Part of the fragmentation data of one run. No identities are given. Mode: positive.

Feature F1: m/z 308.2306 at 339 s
strong (>30%): 164.1038 192.1348 290.2123
medium (5-30%): 91.0451 99.0830 125.0990 165.1026 169.0373 189.1092 191.1127 193.1329 194.1091 196.0848 203.1493 211.0982 219.1573 262.1787 262.2119 266.1857 291.2209 293.2103 306.1513

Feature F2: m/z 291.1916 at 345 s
strong (>30%): 193.1213 291.1881
medium (5-30%): 123.0339 125.0845 127.0577 158.0709 163.1083 175.0994 179.1450 219.1643 229.1781 233.2060 257.1925 259.0480 273.2214 275.1482 275.1934 289.1307
weak (<5%): 233.0692 275.2235

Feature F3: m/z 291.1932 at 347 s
strong (>30%): 291.1890
medium (5-30%): 100.1153 137.0983 153.0919 165.0916 167.1090 193.1271 199.0762 247.0397 247.1769 248.1486 250.1684 255.1775 274.1362 289.1156
weak (<5%): 151.1052 177.1150 209.1180 221.0883 223.1441 256.2422

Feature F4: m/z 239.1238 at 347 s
strong (>30%): 163.0735
medium (5-30%): 95.0816 105.0156 109.1015 117.0850 136.1089 139.1497 148.0877 163.0373 164.0839 193.1987 195.0889 204.0165 221.1317
weak (<5%): 222.1935

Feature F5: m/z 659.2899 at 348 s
strong (>30%): 345.1771
medium (5-30%): 337.1058 346.1833
weak (<5%): 289.1229 337.0325 338.1108 347.1787

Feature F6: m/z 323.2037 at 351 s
strong (>30%): 156.9873 213.0506 269.1102
medium (5-30%): 93.0697 110.9815 123.1087 137.0004 138.9810 167.1499 174.1490 183.1443 184.1632 191.1107 209.1060 225.0139 237.0993 267.1302 268.0893 271.1489 273.1295 283.2573 321.2573

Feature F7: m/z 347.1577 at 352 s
strong (>30%): 347.1586
medium (5-30%): 97.1003 111.1200 152.0805 163.0743 164.0645 164.0860 165.0820 169.0563 183.1400 235.0371 289.1768 291.1015 291.1852 303.2165 329.2590 345.1884 345.2414
weak (<5%): 194.8670 245.1161 277.2244 283.1232

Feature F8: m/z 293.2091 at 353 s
strong (>30%): 293.2070
medium (5-30%): 109.0958 149.0408 163.1032 179.1428 182.0476 277.2161 291.2915
weak (<5%): 123.0724 123.1144 151.0513 169.1024 189.1108 215.0357 234.1830 249.2153 261.2083 274.1626 275.1736 275.2097 277.1730 291.1801

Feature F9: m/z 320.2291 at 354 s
strong (>30%): 123.1191 301.1773 301.2094
medium (5-30%): 95.0797 141.0944 163.1025 166.1190 218.1100 237.1135 242.1309 253.0708 273.1046 275.1933 276.2047 303.1966 316.0789 318.1375 318.2383

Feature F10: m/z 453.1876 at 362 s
strong (>30%): 453.1880
medium (5-30%): 451.2600
weak (<5%): 124.1163 149.0604 153.1352 153.1581 163.0815 207.1299 218.1031 251.1476 256.1470 279.2381 329.2574 331.1495 360.2554 418.3309 419.3012 433.3343 434.1708 435.2916 451.2861 451.3663

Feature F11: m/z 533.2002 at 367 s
strong (>30%): 163.0751 362.1257 503.1368
medium (5-30%): 105.0332 149.0573 160.9876 164.0799 301.1129 319.0495 363.1275 381.1028 399.1124 504.1364 521.1445
weak (<5%): 106.0375 179.0055 193.0862 197.0086 351.1481 400.1095 505.1388 522.1500

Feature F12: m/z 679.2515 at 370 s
strong (>30%): 365.1334
medium (5-30%): 337.1020 366.1358
weak (<5%): 337.2032 338.1110 367.1442

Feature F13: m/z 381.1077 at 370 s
strong (>30%): 178.1230 179.1022 189.1687 191.1172 237.1863 249.1725 261.1606 278.2273 281.2526 303.2293 319.1795 337.1892 341.2199 359.2165 361.2669 362.2896 379.2028 379.2697
medium (5-30%): 283.1759

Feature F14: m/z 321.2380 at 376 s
strong (>30%): 321.2389
medium (5-30%): 123.0658 235.0799 319.1212 319.2168
weak (<5%): 151.0989 180.1711 206.1171 209.1473 222.1373 245.2230 251.0124 259.2457 263.1564 263.2252 275.1470 281.1801 281.2233 287.1834 304.1771 305.1706 305.2151

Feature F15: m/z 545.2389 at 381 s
strong (>30%): 163.0747
medium (5-30%): 105.0277 106.0338 122.0648 149.0597 155.0795 164.0786 193.0542 193.0761 194.0908 209.1126 221.1200 227.1296 241.1724 307.1134 319.2195 320.2414 337.1112 338.1088 365.1576 525.3350 543.3342

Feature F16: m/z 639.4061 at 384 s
strong (>30%): 639.4110
medium (5-30%): 341.1987
weak (<5%): 133.0863 163.0718 177.1114 184.1448 261.2191 265.1771 275.1961 279.2369 283.2856 287.1453 293.2108 319.2218 337.1072 339.1116 342.2180 345.1815 365.1418 553.2897 636.3488 637.3867

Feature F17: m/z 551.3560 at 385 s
strong (>30%): 551.3550
weak (<5%): 133.0884 163.0707 171.0580 177.1091 199.1336 242.9753 283.1337 287.1444 287.1689 313.1505 352.2331 371.2250 389.4085 419.2252 465.2512 535.3108 548.3630 549.2422 549.3266 549.4026 549.4522

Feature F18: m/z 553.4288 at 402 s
strong (>30%): 133.0862 177.1110 371.2259 553.4224
medium (5-30%): 89.0606 111.1115 117.0884 183.2133 221.1373 265.1689 271.2626 283.1733 315.2898 327.2021 372.2320
weak (<5%): 85.0971 134.0771 239.1446 309.1848 325.1916 373.2273 551.3169

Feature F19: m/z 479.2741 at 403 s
strong (>30%): 219.0045 349.1411 405.2015 465.3750 479.2714
medium (5-30%): 103.0704 117.0917 133.0840 136.9977 177.1146 177.1634 182.1629 190.9911 191.0138 193.0645 239.1449 283.1677 327.2034 350.1291 407.2216 423.2199 477.3139

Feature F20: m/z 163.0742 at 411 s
strong (>30%): 163.0746
medium (5-30%): 105.0312

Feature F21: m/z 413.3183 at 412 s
strong (>30%): 413.3201
medium (5-30%): 209.1904
weak (<5%): 133.0968 140.1104 161.8733 179.1494 201.1626 213.1736 215.1860 225.1113 225.1612 228.1721 233.0628 249.2270 254.1857 263.2386 338.2250 393.3521 394.2958 395.3768 411.2560 411.3407

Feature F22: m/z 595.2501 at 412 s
strong (>30%): 595.2537
medium (5-30%): 89.0605 133.0879 177.1059 243.0939 261.1088 271.2596 375.1324 411.2658 413.3837 415.2628 415.3564 473.1859 592.3776 592.4556 593.3666 593.4046
weak (<5%): 177.0873 293.0755 298.1727 315.2921 473.2207

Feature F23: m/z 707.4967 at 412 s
strong (>30%): 365.1360 707.4872
medium (5-30%): 366.1303 546.4402
weak (<5%): 172.0968 190.1140 265.1553 328.2106 337.0877 365.0535 365.2545 366.0825 367.1492 367.1779 369.2930 510.4148 528.4072 529.4142 547.4493 689.4302 705.4153 705.4710

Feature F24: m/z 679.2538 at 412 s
strong (>30%): 337.1040 365.1337 677.4788
medium (5-30%): 338.1100 355.2709 355.2906 366.1361
weak (<5%): 213.0934 363.1365 367.1540 482.4135 676.3831

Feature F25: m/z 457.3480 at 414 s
strong (>30%): 457.3432
medium (5-30%): 207.1732 233.1546 271.0779 455.3498
weak (<5%): 121.1101 179.0586 187.1211 189.0870 189.1573 227.0598 227.1217 228.0604 229.1654 231.1718 234.1630 299.1470 335.3279 340.2901 403.7290 439.3086 441.3247

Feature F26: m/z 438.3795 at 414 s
strong (>30%): 111.1116 151.1008 177.1158 213.1467 239.1409 271.2737 377.3111 421.3333 421.3643 422.3575 436.3722
medium (5-30%): 107.0559 171.1038 188.1120 231.1315 279.2215 309.2758 311.2220 337.2880 369.2323 385.2963 405.3305

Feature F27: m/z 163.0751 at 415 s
strong (>30%): 163.0731
medium (5-30%): 105.0326 105.0666 107.0767

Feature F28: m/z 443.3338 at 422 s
strong (>30%): 443.3346
medium (5-30%): 277.2155 441.3268
weak (<5%): 93.0713 121.1013 134.1058 139.1154 160.0887 166.1276 173.0949 177.1271 181.1423 184.1237 205.1833 211.1465 225.1239 226.0970 233.0821 270.1824 315.0888 369.1727 371.1409

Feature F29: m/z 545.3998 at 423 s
strong (>30%): 545.3973
medium (5-30%): 337.1066
weak (<5%): 97.0949 107.0676 133.0997 149.0533 173.0817 177.1186 189.1558 215.1491 227.1282 229.1855 233.0646 233.1760 245.1460 252.1365 268.0992 429.2670 525.3672 527.3679 542.4005 543.4186

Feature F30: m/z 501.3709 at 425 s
strong (>30%): 501.3767
weak (<5%): 121.1003 137.1132 154.0812 172.0957 173.1177 175.0803 179.1091 223.1310 244.1448 257.1434 259.1001 419.3620 442.1667 467.3235 481.4315 482.3716 483.3888 498.3101 498.3337 499.3338 499.3655

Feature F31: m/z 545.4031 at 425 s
strong (>30%): 545.3979
medium (5-30%): 117.0903 175.1406 337.1014
weak (<5%): 105.0612 138.0546 149.0681 177.1241 205.1114 213.1166 227.1285 232.2169 233.0822 267.1203 291.2098 313.1899 337.0460 369.1910 443.2484 526.3576 529.3325 543.3987

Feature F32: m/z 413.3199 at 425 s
strong (>30%): 413.3212
medium (5-30%): 411.3054 411.3542
weak (<5%): 95.0510 125.0968 137.1266 157.0963 159.1223 163.1406 177.1281 181.1936 235.1334 249.0917 271.1953 277.2175 295.2103 301.1392 331.2134 394.3573 395.3182 397.3176 411.2378

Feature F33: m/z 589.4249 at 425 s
strong (>30%): 589.4278
medium (5-30%): 211.1447 213.0979 233.0778 256.2737 274.1483 295.2236 337.1012 393.3621 411.3710 587.3403 587.3984
weak (<5%): 77.0387 183.1093 290.1581 295.0569 348.1956 353.3189 381.2450 395.3628 572.4188 586.3988

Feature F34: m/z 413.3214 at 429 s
strong (>30%): 413.3238
medium (5-30%): 411.3596
weak (<5%): 99.0828 141.0544 159.1191 172.1234 176.0879 177.1238 179.1022 198.1482 210.2238 261.1645 269.1359 277.2337 299.2598 368.2889 390.2504 393.3061 393.3616 394.3571 395.3928 411.2892

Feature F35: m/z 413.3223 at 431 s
strong (>30%): 411.3630 413.3172
medium (5-30%): 95.0445 97.0912 119.0865 129.1284 142.0902 159.0692 171.1074 177.1552 189.1125 197.1425 199.1405 277.2216 282.2435 299.2649 393.3045 395.2926 395.3335 397.3349 398.3213 411.2852

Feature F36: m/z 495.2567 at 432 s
strong (>30%): 493.3225 495.2596
medium (5-30%): 143.0895 150.1163 151.1454 174.1367 211.0934 237.2206 326.3101 383.0920 383.1359 439.1968 479.3912 492.3125 493.3973
weak (<5%): 108.0893 210.0758 237.1184 277.2068 384.1232 440.2943 463.2241

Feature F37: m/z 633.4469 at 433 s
strong (>30%): 633.4536
medium (5-30%): 337.1107 631.4139
weak (<5%): 93.0749 181.1548 203.1442 241.1406 253.2039 290.2106 306.1974 321.2356 347.1329 349.2081 349.2732 352.1782 365.1345 368.0782 443.3589 533.2880 617.4516 630.4309 631.3475

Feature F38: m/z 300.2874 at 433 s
strong (>30%): 93.0690 95.0854 97.0931 111.1015 141.1193 143.1057 149.0791 165.1612 173.1174 191.1743 198.1706 207.1770 246.2330 253.1648 257.2461 263.1806 263.2067 263.2346 264.2368 265.2589 281.2395
medium (5-30%): 193.1559

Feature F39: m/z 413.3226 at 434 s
strong (>30%): 413.3240
medium (5-30%): 185.1320 215.1292 395.3638 411.3023 411.3582
weak (<5%): 106.0736 107.0881 147.1254 173.1352 203.1793 204.1887 214.1638 255.1716 263.2519 267.1334 281.2215 282.2508 341.3088 342.3159 346.2969 396.3611

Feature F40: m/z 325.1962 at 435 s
strong (>30%): 325.1957
medium (5-30%): 85.0970 111.0794 139.1137 155.1024 159.0810 189.1154 191.1632 207.1805 223.1997 241.2086 265.2161 265.2481 279.2615 283.2320 285.2071 289.2792 289.3128 307.2596 309.2141 309.2441 323.2628

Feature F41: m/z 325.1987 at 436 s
strong (>30%): 325.1951
medium (5-30%): 85.0317 93.0721 97.1066 99.0830 107.0461 140.0532 143.1058 153.1092 167.1340 183.1447 185.1406 193.1512 195.1720 225.1680 265.2264 273.2565 279.1818 308.3006 308.3283 309.2760 323.2590

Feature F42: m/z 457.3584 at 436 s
strong (>30%): 421.3451 439.3554 455.3516 457.3582
medium (5-30%): 97.0623 109.0985 121.0946 149.0654 175.1095 187.1519 189.1546 193.1617 215.1390 217.1586 257.2105 265.1844 295.1797 396.3625 413.3670 422.3519 438.3530 440.3423

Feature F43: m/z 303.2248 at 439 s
strong (>30%): 125.0949 149.1370 192.1327
medium (5-30%): 275.1728

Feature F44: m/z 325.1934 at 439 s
strong (>30%): 325.1906
medium (5-30%): 95.0745 111.1193 121.1057 123.1075 127.1148 167.0664 175.1000 195.1859 213.9285 305.0331
weak (<5%): 109.0827 247.1314 256.1717 305.2502 307.2454 308.3132 323.1874 323.2830

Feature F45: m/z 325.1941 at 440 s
strong (>30%): 325.1969
medium (5-30%): 108.0838 111.0773 122.1013 143.0823 143.1012 153.1328 166.1215 173.1227 181.1469 199.1337 217.1900 226.1855 242.1804 252.2410 256.1670 277.2231 306.2448 306.2823 307.2441 307.2997 323.2335

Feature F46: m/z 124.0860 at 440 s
strong (>30%): 124.0856
medium (5-30%): 123.0901 124.0405 124.5648
weak (<5%): 124.4650

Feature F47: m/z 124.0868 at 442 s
strong (>30%): 124.0857
medium (5-30%): 123.0893

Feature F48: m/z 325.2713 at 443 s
strong (>30%): 109.0641 115.0617 125.1346 134.0977 135.1104 137.1367 171.1720 189.1171 191.1061 199.1324 219.2167 263.1904 270.1379 293.1849 307.2010 323.1442 323.2563

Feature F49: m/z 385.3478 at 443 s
strong (>30%): 367.3304 383.2869 385.3474
medium (5-30%): 91.0509 97.0711 109.1034 113.1017 161.1356 182.1189 199.1497 205.1674 207.1460 215.1546 225.1973 229.1886 241.1446 257.2380 307.2700 365.2665 365.3042 368.2622 383.3320

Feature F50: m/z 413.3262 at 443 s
strong (>30%): 95.0795 411.3289 411.3656
medium (5-30%): 119.0914 137.0964 159.1217 177.1240 199.1067 231.2077 245.2270 247.1403 247.1751 255.2093 295.2416 298.2393 301.2232 369.3044 371.2481 393.3546 395.4045 396.3565 398.2227

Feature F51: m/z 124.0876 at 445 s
strong (>30%): 124.0891
weak (<5%): 95.0433

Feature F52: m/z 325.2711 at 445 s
strong (>30%): 87.0313 91.0519 121.1044 149.0957 169.2020 177.1490 186.0844 209.1003 223.1435 227.1964 238.1692 247.2329 251.1782 259.0717 279.2284 279.2743 283.2592 307.2365 307.2670 309.2832
medium (5-30%): 85.9952 307.2993

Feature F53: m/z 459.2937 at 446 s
strong (>30%): 199.0229 217.0305 273.0999 329.1589
medium (5-30%): 99.0830 111.0418 127.0376 143.0988 155.0210 161.1287 171.0302 181.0180 200.0211 218.0407 219.8387 255.0804 274.0902 330.1530 385.2156 386.2367 457.2737 457.3515

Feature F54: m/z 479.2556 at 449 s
strong (>30%): 479.2583
medium (5-30%): 81.0723 129.0769 157.1285 201.1181 205.0633 205.1452 227.1786 237.0028 248.1109 282.0483 291.2478 320.2190 321.2408 367.1277 368.3345 423.1685 423.2093 440.3694 463.3296 477.2926 477.3314

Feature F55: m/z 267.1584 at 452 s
strong (>30%): 267.1580
medium (5-30%): 137.0692 173.0061 205.1958 215.1770 223.2088 251.2260 264.9113
weak (<5%): 265.2434

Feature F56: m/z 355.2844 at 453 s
strong (>30%): 95.0789 111.1133 163.0992 319.3018 331.2951 335.2898
medium (5-30%): 113.0246 123.1154 136.1228 163.1473 166.1022 171.1404 175.1476 183.1341 193.1601 197.0855 198.1577 265.2255 277.2210 313.2877 321.3087 332.3310

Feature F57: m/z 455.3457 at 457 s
strong (>30%): 437.3408 453.3398 455.3440
medium (5-30%): 95.0825 137.0723 154.0628 154.0822 183.1062 189.1032 201.1136 202.1716 223.0623 229.1832 251.0508 254.1226 271.2377 339.2794 359.2593 427.2263 435.3558 438.3590 439.3519

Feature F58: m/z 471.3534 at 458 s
strong (>30%): 425.3400 453.3539 469.3540
medium (5-30%): 105.0691 109.1000 121.1024 126.0536 157.0837 161.1373 163.1068 171.0762 189.0772 202.1558 205.2059 213.1003 261.1148 297.2486 325.2507 339.2527 388.2539 411.3224 469.3167

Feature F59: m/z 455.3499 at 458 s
strong (>30%): 437.3474 453.3015 453.3369 455.3435
medium (5-30%): 81.8688 163.1131 169.0193 177.0883 181.1116 183.1094 197.0149 197.1528 227.1307 228.1513 233.1653 251.1917 307.1495 329.2468 381.1893 388.2282 397.2924 437.2791

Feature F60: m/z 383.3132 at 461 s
strong (>30%): 383.3107
medium (5-30%): 97.0638 97.1026 107.0510 125.0649 150.8108 159.1166 173.1329 213.1379 239.2147 240.2402 283.2495 311.1859 340.0652 364.3145 366.3171 366.4176 381.1227 381.2449 381.3026 381.3345
weak (<5%): 165.1628

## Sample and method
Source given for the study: environmental samples
Acquired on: maXis
Sample: setting: semi-arid steppe facility; treatment: cadaver decomposition; method: reverse phase C18, positive ESI, maXis II; material: soil swab near human cadaver
Study: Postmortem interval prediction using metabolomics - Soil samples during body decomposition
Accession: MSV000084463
